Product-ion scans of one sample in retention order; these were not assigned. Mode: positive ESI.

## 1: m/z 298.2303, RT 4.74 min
130.065 (3), 145.053 (3), 146.055 (3), 158.060 (7), 159.069 (74), 160.074 (12), 172.077 (100), 173.083 (21), 174.087 (3), 183.070 (6), 184.077 (8), 185.083 (5), 186.091 (6), 198.093 (9), 199.099 (4), 210.091 (4), 211.101 (2), 212.107 (2), 228.138 (3), 296.200 (17)

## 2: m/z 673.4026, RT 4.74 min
169.049 (11), 187.057 (15), 203.023 (8), 211.130 (13), 212.132 (7), 288.200 (15), 289.202 (6), 299.945 (7), 313.236 (9), 315.107 (58), 316.113 (16), 333.102 (8), 334.115 (8), 357.186 (15), 381.259 (100), 382.275 (14), 391.171 (6), 469.771 (10), 503.249 (24), 504.243 (11), 527.316 (32), 529.321 (9)

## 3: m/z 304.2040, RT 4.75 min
105.049 (8), 147.060 (13), 159.069 (30), 160.072 (11), 161.078 (7), 162.056 (25), 163.061 (7), 172.062 (6), 175.066 (67), 178.055 (7), 184.087 (10), 186.092 (20), 187.092 (6), 188.074 (8), 199.073 (8), 202.085 (9), 214.095 (6), 244.132 (7), 286.187 (22), 287.176 (9), 301.240 (8), 302.211 (100)

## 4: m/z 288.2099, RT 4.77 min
130.065 (3), 146.061 (11), 147.069 (17), 159.068 (3), 174.057 (3), 175.065 (100), 176.068 (16), 186.057 (26), 187.059 (5), 188.072 (35), 189.077 (10), 202.088 (7), 286.184 (34)

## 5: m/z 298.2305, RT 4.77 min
145.056 (3), 158.063 (6), 159.070 (77), 160.074 (14), 172.077 (100), 173.082 (25), 174.078 (2), 175.063 (4), 176.064 (3), 184.075 (9), 185.086 (5), 186.092 (12), 196.078 (3), 198.091 (7), 199.099 (4), 200.103 (3), 210.094 (3), 212.110 (4), 242.154 (2), 296.200 (9)

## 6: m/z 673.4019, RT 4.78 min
136.124 (14), 184.070 (11), 211.130 (35), 286.190 (10), 288.208 (33), 304.187 (10), 314.229 (10), 315.112 (100), 316.103 (34), 333.120 (11), 373.792 (17), 381.259 (77), 382.261 (24), 383.259 (10), 387.006 (12), 392.417 (11), 396.049 (10), 503.245 (24), 504.235 (11), 505.254 (10), 527.309 (28), 528.315 (21)

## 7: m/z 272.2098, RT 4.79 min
159.068 (27), 160.064 (17), 172.077 (100), 173.089 (12), 174.091 (10), 175.061 (23), 176.065 (13), 184.074 (41), 185.086 (12), 186.087 (21), 187.092 (15), 188.069 (17), 189.076 (9), 210.039 (10), 270.184 (72)

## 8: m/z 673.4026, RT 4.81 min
85.029 (6), 170.885 (7), 210.076 (6), 211.133 (31), 277.158 (7), 288.211 (8), 288.996 (7), 305.122 (6), 315.106 (55), 316.121 (8), 333.116 (13), 357.189 (12), 381.262 (100), 382.265 (13), 383.278 (7), 445.327 (6), 469.273 (6), 503.243 (28), 504.263 (6), 527.320 (32), 537.250 (7), 589.449 (7)

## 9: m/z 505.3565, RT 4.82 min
79.053 (5), 91.048 (4), 95.087 (6), 97.061 (4), 98.069 (4), 99.081 (5), 107.084 (5), 111.120 (5), 135.118 (20), 153.129 (100), 154.128 (7), 159.073 (5), 171.141 (64), 172.146 (13), 209.079 (4), 223.151 (5), 260.166 (5), 297.191 (5)

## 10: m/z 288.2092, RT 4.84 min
146.061 (11), 147.068 (11), 148.071 (2), 159.069 (5), 174.056 (5), 175.064 (63), 176.070 (9), 186.057 (72), 187.059 (8), 188.071 (23), 189.077 (9), 200.076 (6), 201.081 (4), 202.087 (7), 214.087 (3), 286.184 (100)

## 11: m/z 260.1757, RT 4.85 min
68.015 (11), 105.034 (17), 118.072 (16), 133.062 (16), 134.050 (11), 146.056 (29), 147.074 (15), 148.073 (15), 159.066 (22), 162.062 (17), 175.066 (100), 176.065 (30), 185.222 (11), 186.085 (15), 188.074 (44), 189.059 (13), 226.037 (16), 258.149 (17)

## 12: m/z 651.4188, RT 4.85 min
107.086 (5), 108.050 (3), 109.102 (3), 111.051 (5), 129.058 (6), 135.118 (26), 147.066 (4), 153.057 (6), 153.129 (100), 154.132 (12), 171.064 (7), 171.139 (95), 172.145 (12), 183.068 (5), 189.151 (14), 190.151 (3), 201.078 (8), 211.096 (4), 239.093 (7), 257.102 (5), 275.115 (10), 341.273 (6)

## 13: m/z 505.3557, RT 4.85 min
69.070 (9), 87.084 (9), 95.081 (7), 107.084 (7), 109.099 (9), 111.120 (19), 135.119 (33), 136.127 (8), 143.112 (6), 151.121 (16), 152.989 (6), 153.130 (100), 154.129 (26), 171.139 (55), 189.155 (9), 214.795 (5), 217.118 (5), 272.214 (5)

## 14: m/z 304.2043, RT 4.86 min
130.080 (6), 133.055 (6), 155.056 (6), 158.054 (6), 159.069 (39), 160.072 (17), 162.062 (6), 168.081 (6), 172.075 (11), 175.066 (64), 178.056 (11), 186.092 (20), 188.067 (5), 202.085 (14), 203.090 (10), 212.234 (8), 234.109 (9), 236.122 (7), 255.118 (5), 286.186 (12), 301.236 (30), 302.214 (100)

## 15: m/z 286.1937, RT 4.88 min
146.061 (10), 147.069 (4), 174.057 (6), 175.065 (31), 176.070 (4), 186.057 (100), 187.060 (11), 188.072 (17), 200.072 (8), 201.080 (5), 202.088 (7)

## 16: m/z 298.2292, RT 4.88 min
144.048 (7), 145.056 (5), 146.064 (6), 159.070 (100), 160.078 (14), 168.089 (5), 172.077 (66), 173.081 (22), 174.089 (4), 175.060 (5), 183.075 (7), 184.077 (63), 185.083 (24), 186.090 (29), 198.091 (9), 199.097 (9), 213.118 (7), 214.124 (8), 224.105 (5), 240.244 (6), 263.163 (8), 296.205 (15)

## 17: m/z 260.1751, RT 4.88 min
93.072 (18), 131.063 (14), 133.051 (12), 134.064 (13), 146.063 (33), 147.069 (30), 148.073 (11), 158.063 (20), 174.066 (11), 174.841 (11), 175.065 (100), 175.872 (12), 176.066 (13), 177.073 (16), 186.064 (29), 187.066 (9), 188.070 (39), 189.081 (13), 200.118 (14), 204.114 (12), 215.085 (11), 215.179 (15)

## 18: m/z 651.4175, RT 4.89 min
85.030 (5), 93.070 (5), 95.087 (4), 111.047 (9), 129.060 (5), 135.117 (34), 136.118 (4), 141.053 (4), 153.057 (11), 153.129 (90), 154.132 (10), 159.074 (5), 171.071 (9), 171.140 (100), 172.143 (11), 189.151 (12), 197.082 (4), 231.086 (5), 239.099 (15), 240.098 (5), 275.112 (8), 293.132 (6)

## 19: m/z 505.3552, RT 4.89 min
93.064 (15), 95.084 (6), 97.068 (12), 109.109 (6), 111.117 (11), 133.099 (6), 135.118 (40), 152.865 (5), 153.128 (100), 154.010 (4), 154.135 (8), 155.080 (4), 170.167 (4), 171.140 (35), 172.146 (4), 236.162 (6), 242.105 (4), 275.220 (5), 298.215 (4), 428.964 (6), 459.236 (4)

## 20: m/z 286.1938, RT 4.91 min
130.064 (2), 146.062 (11), 147.067 (5), 174.057 (5), 175.064 (37), 176.068 (3), 186.057 (100), 187.059 (8), 188.072 (16), 189.080 (4), 200.071 (7), 201.078 (3), 202.088 (9)

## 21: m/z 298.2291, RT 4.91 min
144.036 (5), 145.053 (9), 159.069 (90), 160.073 (20), 168.083 (19), 170.053 (6), 172.080 (80), 173.084 (17), 177.047 (5), 184.076 (85), 185.085 (100), 186.093 (16), 187.083 (5), 188.105 (5), 197.154 (5), 198.091 (11), 200.107 (5), 210.095 (11), 211.096 (12), 212.095 (7), 269.958 (6), 296.203 (33)

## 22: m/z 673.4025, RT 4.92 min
153.062 (4), 153.130 (7), 169.041 (5), 171.139 (4), 197.002 (5), 211.130 (15), 229.071 (5), 245.029 (5), 286.183 (13), 315.106 (100), 316.114 (7), 318.129 (4), 333.115 (14), 334.127 (5), 350.089 (5), 357.192 (26), 381.262 (98), 382.277 (17), 410.190 (6), 503.251 (31), 527.319 (37), 528.326 (9)

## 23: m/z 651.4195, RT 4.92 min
85.029 (6), 95.083 (3), 111.049 (6), 115.076 (3), 129.056 (5), 135.118 (21), 136.122 (2), 147.067 (6), 153.056 (8), 153.130 (100), 154.132 (12), 171.066 (5), 171.139 (87), 172.143 (10), 189.151 (10), 190.153 (2), 201.074 (2), 213.079 (4), 239.093 (10), 257.104 (6), 275.113 (3), 293.122 (6)

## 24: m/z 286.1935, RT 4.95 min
130.070 (2), 146.061 (13), 147.068 (7), 174.055 (7), 175.065 (37), 176.068 (5), 186.057 (100), 187.060 (8), 188.073 (18), 189.078 (4), 200.072 (7), 201.080 (4), 202.088 (6), 214.089 (2)

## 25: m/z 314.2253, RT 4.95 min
146.062 (46), 147.070 (11), 158.059 (14), 159.069 (44), 160.078 (10), 162.060 (10), 172.077 (29), 174.055 (29), 175.063 (100), 176.069 (24), 182.104 (8), 183.074 (9), 184.079 (41), 185.081 (11), 186.077 (9), 188.072 (70), 189.079 (25), 196.075 (11), 198.093 (37), 199.093 (8), 216.099 (9), 312.222 (32)

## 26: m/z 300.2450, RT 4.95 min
159.070 (32), 160.071 (6), 168.082 (4), 172.078 (26), 173.080 (6), 184.077 (43), 185.084 (16), 186.092 (7), 198.091 (5), 214.125 (2), 298.219 (100)

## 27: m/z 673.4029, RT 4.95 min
133.062 (16), 135.129 (9), 171.057 (10), 185.009 (10), 211.128 (19), 289.126 (10), 314.218 (11), 314.792 (9), 315.105 (100), 316.110 (9), 333.115 (16), 353.232 (11), 357.172 (12), 359.187 (10), 370.141 (11), 381.258 (83), 389.996 (15), 447.280 (12), 503.257 (29), 525.150 (10), 527.321 (56), 528.323 (15)

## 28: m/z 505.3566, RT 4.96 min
67.056 (5), 74.068 (6), 79.053 (4), 93.072 (8), 95.087 (23), 97.062 (6), 107.091 (5), 111.118 (6), 112.088 (6), 115.077 (5), 135.116 (35), 136.116 (5), 153.127 (100), 154.128 (31), 171.139 (75), 172.140 (15), 204.087 (6), 265.182 (5), 274.142 (6), 424.106 (4), 503.426 (4)

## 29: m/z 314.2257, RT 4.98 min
146.061 (28), 147.067 (21), 158.063 (14), 159.069 (58), 160.073 (7), 162.058 (12), 172.076 (27), 174.056 (19), 175.064 (100), 176.068 (22), 184.076 (27), 185.086 (10), 186.064 (14), 188.072 (48), 189.077 (16), 198.092 (30), 199.096 (8), 200.078 (9), 202.087 (9), 212.106 (8), 214.118 (8), 312.231 (38)

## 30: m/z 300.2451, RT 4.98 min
146.061 (2), 158.062 (2), 159.070 (39), 160.075 (6), 168.084 (4), 172.077 (30), 173.082 (6), 184.077 (27), 185.085 (22), 186.091 (6), 198.091 (5), 200.111 (2), 298.218 (100)

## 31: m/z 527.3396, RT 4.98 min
111.042 (10), 169.050 (19), 183.103 (7), 185.014 (6), 211.131 (100), 212.134 (16), 213.145 (8), 253.147 (6), 278.124 (7), 287.114 (6), 294.112 (8), 294.221 (6), 298.214 (6), 301.149 (7), 355.200 (6), 357.194 (51), 381.260 (48), 382.261 (14), 415.240 (7), 416.228 (6), 471.140 (8), 477.289 (8)

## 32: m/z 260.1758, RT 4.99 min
134.064 (8), 146.064 (33), 147.068 (28), 148.065 (10), 175.064 (100), 176.065 (16), 186.054 (26), 188.065 (12), 189.085 (8), 201.075 (7), 202.079 (7), 214.086 (8)

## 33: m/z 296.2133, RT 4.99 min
105.036 (2), 120.046 (2), 156.089 (2), 159.068 (37), 160.077 (11), 168.081 (16), 172.080 (15), 173.081 (3), 183.060 (7), 183.974 (2), 184.077 (100), 185.085 (52), 186.090 (21), 187.100 (3), 196.072 (3), 198.092 (13), 199.091 (2), 210.101 (4), 212.108 (4), 214.123 (3), 226.123 (3)

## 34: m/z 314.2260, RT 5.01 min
146.062 (33), 147.069 (9), 158.062 (12), 159.069 (52), 160.077 (9), 162.055 (14), 172.077 (39), 173.079 (5), 174.056 (22), 175.065 (100), 176.069 (21), 183.069 (8), 184.075 (20), 186.072 (7), 188.072 (65), 189.082 (10), 198.094 (26), 199.093 (6), 200.100 (7), 202.089 (9), 296.197 (4), 312.229 (39)

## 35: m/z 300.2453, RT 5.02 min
145.059 (2), 158.057 (3), 159.070 (51), 160.076 (8), 168.081 (5), 172.076 (40), 173.082 (11), 175.064 (4), 184.077 (46), 185.084 (19), 186.088 (16), 198.094 (10), 200.100 (3), 214.103 (2), 228.101 (3), 298.220 (100)

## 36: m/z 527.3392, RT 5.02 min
169.049 (8), 171.010 (6), 174.016 (6), 187.058 (23), 193.111 (7), 211.132 (92), 263.038 (7), 284.216 (7), 287.190 (6), 288.206 (6), 300.229 (8), 314.207 (7), 329.171 (6), 357.189 (100), 358.192 (21), 379.239 (8), 381.263 (83), 382.261 (24), 383.264 (8), 409.184 (9), 415.245 (7), 467.274 (6)

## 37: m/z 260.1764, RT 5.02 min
141.978 (7), 142.130 (7), 146.063 (19), 147.069 (27), 154.057 (10), 159.074 (20), 160.072 (12), 172.079 (7), 174.066 (9), 175.062 (100), 176.069 (12), 177.073 (8), 186.057 (31), 187.057 (8), 188.075 (19), 189.085 (19), 258.151 (22)

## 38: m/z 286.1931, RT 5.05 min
146.059 (14), 147.070 (3), 159.065 (4), 174.058 (6), 175.063 (36), 176.068 (5), 184.080 (7), 186.056 (100), 187.061 (11), 188.073 (19), 189.073 (5), 199.061 (2), 200.074 (9), 202.088 (11)

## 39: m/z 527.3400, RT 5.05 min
89.010 (5), 130.058 (6), 134.064 (6), 151.113 (6), 169.044 (12), 183.120 (10), 187.057 (6), 211.134 (47), 212.141 (5), 221.037 (6), 229.152 (4), 245.109 (6), 305.133 (6), 326.216 (5), 345.772 (5), 357.190 (100), 358.195 (18), 381.264 (58), 382.263 (13), 383.256 (5), 423.213 (7), 525.293 (7)

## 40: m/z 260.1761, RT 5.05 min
118.070 (12), 146.058 (28), 147.072 (25), 148.072 (12), 175.063 (100), 176.069 (5), 186.056 (16), 188.067 (11), 202.115 (7), 258.149 (27)

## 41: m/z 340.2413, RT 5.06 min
146.070 (22), 158.070 (24), 159.068 (31), 160.069 (32), 162.054 (20), 172.077 (57), 173.075 (23), 176.073 (29), 184.073 (56), 185.077 (27), 196.073 (51), 197.091 (35), 198.096 (100), 209.079 (25), 210.094 (33), 224.106 (34), 238.114 (31), 252.141 (37), 256.137 (31), 280.179 (22), 287.243 (28), 298.214 (22)

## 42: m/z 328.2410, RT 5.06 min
97.105 (8), 132.050 (8), 146.060 (8), 147.073 (7), 159.070 (38), 160.073 (8), 172.078 (49), 173.084 (30), 174.057 (11), 175.064 (12), 176.070 (6), 184.073 (15), 188.069 (12), 196.072 (7), 198.100 (6), 200.109 (6), 202.079 (6), 228.130 (8), 229.142 (6), 310.225 (7), 325.238 (11), 326.246 (100)

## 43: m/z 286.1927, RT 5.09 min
130.058 (4), 133.048 (4), 144.082 (2), 146.062 (10), 147.068 (16), 159.071 (6), 161.041 (3), 170.061 (5), 174.056 (5), 175.061 (59), 176.069 (8), 184.076 (3), 185.087 (2), 186.056 (100), 187.059 (16), 188.070 (26), 189.079 (9), 198.088 (6), 200.069 (12), 201.081 (4), 202.084 (9), 214.086 (3)

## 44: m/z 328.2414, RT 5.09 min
104.046 (5), 116.050 (5), 129.071 (5), 146.063 (5), 158.062 (5), 159.070 (15), 160.077 (8), 162.057 (11), 172.076 (80), 173.084 (27), 175.064 (7), 176.073 (8), 198.092 (8), 199.099 (5), 200.109 (10), 210.094 (5), 211.093 (5), 212.096 (5), 310.220 (6), 311.219 (5), 325.235 (7), 326.249 (100)

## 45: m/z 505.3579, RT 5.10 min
69.070 (5), 79.053 (2), 83.087 (4), 85.029 (2), 97.066 (7), 107.089 (3), 111.117 (14), 125.146 (2), 129.057 (2), 135.118 (24), 136.119 (5), 153.128 (100), 154.128 (14), 171.140 (57), 172.141 (7), 189.153 (5), 197.082 (2)

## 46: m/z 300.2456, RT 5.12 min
159.069 (53), 160.074 (7), 168.082 (5), 169.081 (3), 172.077 (48), 173.084 (11), 184.076 (43), 185.084 (31), 186.092 (10), 198.092 (6), 228.141 (3), 298.218 (100)

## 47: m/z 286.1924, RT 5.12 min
105.030 (3), 119.070 (3), 141.137 (3), 146.062 (20), 147.070 (9), 160.072 (3), 162.054 (6), 172.071 (3), 174.056 (12), 175.065 (45), 176.072 (3), 184.070 (5), 186.057 (100), 187.059 (17), 188.071 (22), 189.077 (9), 192.059 (3), 195.101 (3), 200.073 (19), 202.087 (19), 203.094 (5), 260.121 (3)

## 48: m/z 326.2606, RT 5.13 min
158.059 (6), 159.069 (29), 160.077 (18), 172.078 (88), 173.082 (34), 174.087 (5), 183.072 (13), 184.076 (40), 185.081 (20), 186.090 (19), 187.092 (5), 188.069 (9), 198.092 (45), 199.100 (7), 200.109 (12), 210.092 (7), 212.102 (6), 213.110 (6), 214.121 (4), 225.115 (7), 226.129 (5), 324.233 (100)

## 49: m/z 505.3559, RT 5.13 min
83.087 (4), 93.072 (4), 97.068 (6), 107.086 (7), 109.107 (3), 111.118 (10), 115.079 (3), 129.127 (3), 135.119 (24), 136.119 (8), 153.129 (100), 154.135 (8), 171.140 (45)

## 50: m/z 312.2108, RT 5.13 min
146.064 (38), 147.069 (16), 154.065 (18), 158.061 (26), 159.069 (32), 162.054 (19), 172.079 (40), 174.059 (20), 175.066 (100), 183.077 (13), 184.079 (22), 186.057 (19), 188.071 (72), 189.073 (28), 196.080 (27), 198.090 (42), 199.075 (14), 200.071 (27), 202.090 (28), 222.961 (14), 244.142 (17), 296.203 (17)

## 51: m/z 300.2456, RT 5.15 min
92.060 (4), 158.066 (6), 159.069 (100), 160.075 (17), 161.073 (4), 168.081 (9), 172.078 (74), 173.084 (22), 175.062 (6), 184.076 (36), 185.086 (23), 186.084 (8), 187.106 (7), 189.076 (4), 200.095 (8), 202.079 (4), 214.123 (5), 221.896 (4), 228.142 (10), 242.144 (5), 245.279 (5), 298.218 (54)

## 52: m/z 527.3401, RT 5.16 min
168.039 (4), 169.049 (5), 173.017 (5), 174.058 (4), 177.030 (4), 186.090 (5), 187.059 (12), 193.120 (5), 195.011 (6), 201.003 (6), 205.099 (5), 211.131 (100), 212.134 (5), 245.099 (4), 263.114 (5), 300.099 (5), 329.124 (5), 357.189 (83), 358.180 (10), 359.191 (6), 381.262 (97), 382.267 (22)

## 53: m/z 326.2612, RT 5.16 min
114.040 (4), 136.064 (5), 156.081 (6), 158.062 (20), 159.069 (49), 160.076 (7), 168.084 (8), 172.076 (78), 173.081 (14), 183.072 (12), 184.073 (21), 185.088 (11), 186.094 (8), 197.082 (6), 198.093 (44), 199.099 (18), 200.105 (15), 210.098 (5), 212.109 (6), 224.107 (11), 256.175 (4), 324.234 (100)

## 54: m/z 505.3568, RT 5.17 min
81.071 (3), 83.084 (3), 93.075 (2), 95.084 (4), 97.066 (6), 107.084 (6), 109.108 (3), 111.120 (5), 135.118 (24), 153.128 (100), 154.134 (9), 171.139 (57), 172.146 (7), 286.175 (2)

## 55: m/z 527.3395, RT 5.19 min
129.049 (5), 169.048 (14), 170.053 (6), 187.060 (15), 210.095 (6), 211.133 (96), 212.132 (20), 230.137 (5), 245.109 (5), 270.178 (6), 272.204 (6), 284.170 (5), 329.148 (4), 357.194 (100), 358.187 (8), 359.195 (10), 381.123 (6), 381.264 (84), 382.268 (24), 385.197 (5), 399.227 (8), 433.247 (4)

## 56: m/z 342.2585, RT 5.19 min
95.087 (25), 158.059 (20), 159.068 (73), 168.081 (28), 172.077 (54), 175.059 (100), 176.072 (32), 183.068 (41), 184.076 (31), 186.086 (22), 188.071 (20), 196.078 (23), 197.073 (22), 198.086 (36), 200.109 (30), 210.097 (18), 212.109 (26), 236.102 (17), 244.132 (28), 324.239 (36), 325.242 (21), 340.231 (62)

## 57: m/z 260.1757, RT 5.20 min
120.046 (7), 146.063 (8), 146.184 (5), 147.072 (10), 159.066 (7), 160.076 (7), 175.063 (100), 176.067 (13), 184.079 (9), 186.056 (20), 188.070 (44), 189.071 (11), 190.090 (7), 258.147 (14), 258.305 (10)

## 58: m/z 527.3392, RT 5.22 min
85.033 (5), 98.973 (5), 169.045 (5), 170.045 (4), 185.014 (4), 187.061 (7), 203.096 (4), 211.132 (100), 216.105 (4), 270.161 (5), 273.204 (4), 301.127 (4), 335.130 (4), 342.262 (4), 357.191 (54), 358.192 (12), 359.199 (4), 381.263 (88), 382.266 (31), 382.444 (5), 509.350 (4), 515.786 (4)

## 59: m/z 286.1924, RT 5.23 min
115.057 (4), 146.065 (16), 147.070 (14), 159.071 (4), 160.072 (5), 162.064 (4), 172.079 (5), 174.054 (10), 175.065 (65), 176.069 (10), 186.055 (100), 187.063 (17), 188.072 (17), 192.059 (4), 196.072 (5), 198.091 (9), 200.069 (9), 202.093 (10), 203.096 (4), 214.089 (4), 242.134 (4), 247.145 (5)

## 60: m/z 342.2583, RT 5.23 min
85.033 (14), 145.063 (23), 158.055 (24), 159.068 (100), 160.074 (36), 161.072 (19), 162.062 (14), 172.081 (26), 183.068 (21), 184.073 (40), 186.054 (22), 188.072 (18), 198.089 (17), 199.098 (18), 200.114 (29), 214.095 (18), 242.151 (15), 244.143 (15), 245.139 (19), 294.187 (20), 324.242 (26), 340.225 (91)

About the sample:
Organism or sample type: Pseudomonas aeruginosa
Mass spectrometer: microTOF LC
Study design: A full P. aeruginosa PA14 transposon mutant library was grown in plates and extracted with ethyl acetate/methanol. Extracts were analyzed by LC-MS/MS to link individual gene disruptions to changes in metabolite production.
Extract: ethyl acetate/methanol
Strain: PA14
Genotype: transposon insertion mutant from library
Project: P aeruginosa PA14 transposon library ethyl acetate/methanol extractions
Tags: proteomics
MassIVE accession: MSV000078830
